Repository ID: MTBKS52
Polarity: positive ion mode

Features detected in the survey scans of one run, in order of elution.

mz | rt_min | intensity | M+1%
141.959 | 3.86 | 3.1e1 | -
1217.227 | 3.86 | 1.6e1 | -
1214.178 | 3.86 | 6.5e1 | 77
608.096 | 3.86 | 5.8e1 | -
597.139 | 3.86 | 4.3e1 | 40
607.585 | 3.86 | 3.7e1 | -
338.541 | 3.86 | 3.2e1 | -
1741.431 | 3.86 | 2.7e1 | 88
318.022 | 3.86 | 2.7e1 | -
739.158 | 3.86 | 1.3e1 | -
614.137 | 3.87 | 3.5e1 | -
440.102 | 3.88 | 2.6e1 | -
601.100 | 3.88 | 1.8e1 | 54
588.123 | 3.89 | 1.9e1 | -
897.162 | 3.91 | 1.3e1 | -
757.186 | 3.92 | 4.1e1 | -
724.091 | 3.92 | 2.8e1 | -
1175.292 | 3.92 | 2.3e1 | -
209.151 | 3.92 | 5.8e1 | -
611.727 | 3.93 | 4.6e1 | -
773.200 | 3.94 | 2.2e1 | -
1259.240 | 3.94 | 1.2e1 | -
640.261 | 3.97 | 2.4e1 | -
141.954 | 3.97 | 2.7e1 | -
325.137 | 3.97 | 2.7e1 | -
114.970 | 3.98 | 1.5e1 | -
291.170 | 4.00 | 4.2e1 | -
128.951 | 4.01 | 4.4e1 | -
112.956 | 4.01 | 1.2e1 | -
141.959 | 4.02 | 2.9e1 | -
157.999 | 4.02 | 1.8e1 | -
112.014 | 4.03 | 1.6e1 | -
652.795 | 4.04 | 6.2e1 | 51
757.171 | 4.05 | 2.3e1 | -
452.217 | 4.06 | 3.7e1 | -
665.073 | 4.06 | 2.8e1 | -
618.046 | 4.07 | 3.0e1 | -
293.059 | 4.08 | 4.6e1 | -
728.183 | 4.08 | 3.7e1 | -
433.107 | 4.08 | 3.1e1 | -
729.212 | 4.08 | 1.4e1 | -
640.269 | 4.10 | 1.8e1 | -
151.037 | 4.13 | 5.9e1 | -
141.955 | 4.14 | 3.0e1 | -
773.175 | 4.15 | 3.8e1 | -
330.540 | 4.16 | 2.1e1 | -
1131.283 | 4.16 | 2.0e1 | -
1151.256 | 4.17 | 5.7e1 | -
588.136 | 4.17 | 5.1e1 | -
708.075 | 4.17 | 1.8e1 | -
1167.255 | 4.17 | 1.4e1 | -
584.099 | 4.18 | 1.9e1 | -
114.963 | 4.18 | 1.5e1 | -
594.133 | 4.19 | 1.8e1 | -
181.049 | 4.19 | 5.2e1 | -
159.100 | 4.21 | 2.8e1 | -
100.505 | 4.21 | 1.0e1 | -
145.927 | 4.22 | 1.0e1 | -
113.961 | 4.24 | 5.0e1 | -
128.949 | 4.24 | 4.6e1 | -
112.013 | 4.24 | 1.2e1 | -
592.250 | 4.25 | 2.6e1 | -
112.017 | 4.25 | 1.3e1 | -
237.184 | 4.27 | 5.6e1 | -
633.105 | 4.28 | 4.2e1 | -
1838.360 | 4.29 | 6.1e1 | -
1190.324 | 4.29 | 3.9e1 | -
651.071 | 4.30 | 6.7e1 | -
595.733 | 4.30 | 6.1e1 | -
1785.477 | 4.30 | 5.0e1 | -
694.068 | 4.30 | 2.4e1 | -
325.038 | 4.30 | 2.1e1 | -
647.083 | 4.30 | 2.0e1 | -
646.069 | 4.30 | 1.6e1 | -
947.141 | 4.30 | 1.3e1 | -
529.030 | 4.30 | 4.1e1 | -
435.109 | 4.30 | 3.2e1 | -
653.067 | 4.30 | 3.2e1 | -
487.021 | 4.30 | 1.3e1 | -
945.633 | 4.31 | 2.3e1 | -
186.952 | 4.34 | 3.5e1 | -
577.163 | 4.34 | 2.8e1 | -
111.983 | 4.35 | 1.8e1 | -
130.966 | 4.36 | 5.0e1 | -
113.962 | 4.36 | 5.0e1 | -
197.077 | 4.39 | 5.6e1 | -
141.960 | 4.39 | 3.1e1 | -
519.211 | 4.39 | 1.2e1 | -
593.152 | 4.40 | 2.3e1 | -
112.014 | 4.40 | 1.1e1 | -
771.200 | 4.41 | 5.9e1 | -
1435.277 | 4.41 | 2.8e1 | -
1404.287 | 4.41 | 1.3e1 | -
681.093 | 4.41 | 4.6e1 | -
803.190 | 4.41 | 1.2e1 | -
1464.258 | 4.42 | 4.9e1 | -
1466.290 | 4.42 | 2.8e1 | -
1467.256 | 4.42 | 1.8e1 | -
540.240 | 4.42 | 1.3e1 | -
1271.299 | 4.43 | 5.7e1 | -
625.742 | 4.43 | 4.4e1 | -
801.168 | 4.43 | 3.9e1 | -
663.122 | 4.43 | 3.8e1 | -
809.178 | 4.43 | 3.3e1 | -
657.171 | 4.43 | 2.0e1 | -
720.096 | 4.43 | 1.5e1 | -
819.184 | 4.44 | 5.4e1 | -
841.116 | 4.44 | 5.2e1 | -
786.178 | 4.44 | 2.5e1 | -
683.090 | 4.44 | 2.1e1 | -
111.018 | 4.45 | 2.7e1 | -
112.953 | 4.47 | 1.1e1 | -
483.226 | 4.50 | 5.6e1 | -
771.193 | 4.50 | 3.8e1 | -
536.214 | 4.51 | 4.7e1 | -
110.013 | 4.51 | 1.3e1 | -
374.228 | 4.52 | 1.4e1 | -
647.164 | 4.52 | 1.1e1 | -
654.112 | 4.52 | 2.9e1 | -
111.979 | 4.52 | 1.5e1 | -
186.953 | 4.53 | 3.8e1 | -
114.966 | 4.53 | 1.2e1 | -
682.138 | 4.54 | 3.7e1 | -
332.209 | 4.54 | 2.5e1 | -
579.168 | 4.55 | 6.5e1 | -
435.108 | 4.56 | 5.1e1 | -
157.998 | 4.56 | 1.5e1 | -
113.962 | 4.57 | 5.6e1 | -
111.018 | 4.57 | 3.5e1 | -
480.211 | 4.57 | 1.1e1 | -
128.949 | 4.57 | 4.7e1 | -
578.162 | 4.57 | 1.9e1 | -
112.013 | 4.57 | 1.6e1 | -
112.956 | 4.57 | 1.5e1 | -
577.142 | 4.60 | 3.0e1 | -
110.013 | 4.60 | 1.3e1 | -
316.215 | 4.61 | 1.8e1 | -
597.150 | 4.61 | 1.3e1 | -
156.965 | 4.61 | 1.1e1 | -
115.963 | 4.62 | 1.6e1 | -
145.926 | 4.63 | 1.6e1 | -
169.973 | 4.63 | 1.0e1 | -
356.220 | 4.63 | 5.1e1 | -
363.138 | 4.64 | 3.5e1 | -
233.077 | 4.64 | 3.3e1 | -
182.964 | 4.64 | 1.1e1 | -
193.083 | 4.65 | 2.4e1 | -
543.176 | 4.66 | 6.1e1 | -
611.159 | 4.66 | 2.2e1 | -
401.129 | 4.66 | 2.0e1 | -
556.096 | 4.66 | 1.0e1 | -
707.214 | 4.68 | 2.1e1 | -
596.160 | 4.68 | 3.1e1 | -
374.998 | 4.68 | 2.9e1 | -
789.197 | 4.68 | 2.9e1 | -
545.195 | 4.69 | 3.1e1 | -
159.966 | 4.69 | 1.3e1 | -
112.013 | 4.71 | 1.6e1 | -
100.508 | 4.72 | 1.0e1 | -
316.047 | 4.73 | 1.7e1 | -
831.220 | 4.74 | 3.8e1 | -
655.183 | 4.75 | 4.8e1 | -
340.063 | 4.75 | 2.2e1 | -
100.504 | 4.75 | 1.2e1 | -
433.124 | 4.77 | 1.1e1 | -
321.057 | 4.78 | 5.8e1 | -
115.962 | 4.78 | 1.8e1 | -
169.972 | 4.79 | 1.3e1 | -
112.958 | 4.79 | 1.4e1 | -
114.971 | 4.79 | 1.3e1 | -
113.963 | 4.80 | 5.5e1 | -
145.932 | 4.80 | 1.8e1 | -
577.150 | 4.81 | 4.6e1 | -
141.957 | 4.81 | 3.8e1 | -
463.111 | 4.82 | 2.0e1 | -
758.340 | 4.83 | 1.8e1 | -
679.095 | 4.85 | 2.8e1 | -
857.167 | 4.85 | 2.2e1 | -
449.107 | 4.85 | 1.1e1 | -
195.061 | 4.86 | 1.9e1 | -
814.165 | 4.86 | 1.7e1 | -
816.203 | 4.86 | 1.3e1 | -
1624.310 | 4.87 | 3.4e1 | -
1594.309 | 4.88 | 5.1e1 | 136
1542.422 | 4.88 | 4.2e1 | -
1564.313 | 4.88 | 3.7e1 | -
1565.342 | 4.88 | 3.2e1 | -
779.205 | 4.88 | 1.7e1 | -
797.650 | 4.89 | 5.3e1 | -
826.113 | 4.89 | 4.9e1 | -
414.058 | 4.89 | 1.9e1 | -
824.623 | 4.89 | 1.6e1 | -
651.077 | 4.89 | 1.5e1 | -
509.123 | 4.90 | 5.2e1 | -
577.137 | 4.92 | 4.9e1 | -
677.163 | 4.92 | 3.6e1 | -
112.012 | 4.92 | 1.6e1 | -
463.117 | 4.93 | 4.7e1 | -
403.127 | 4.93 | 1.1e1 | -
110.017 | 4.94 | 1.4e1 | -
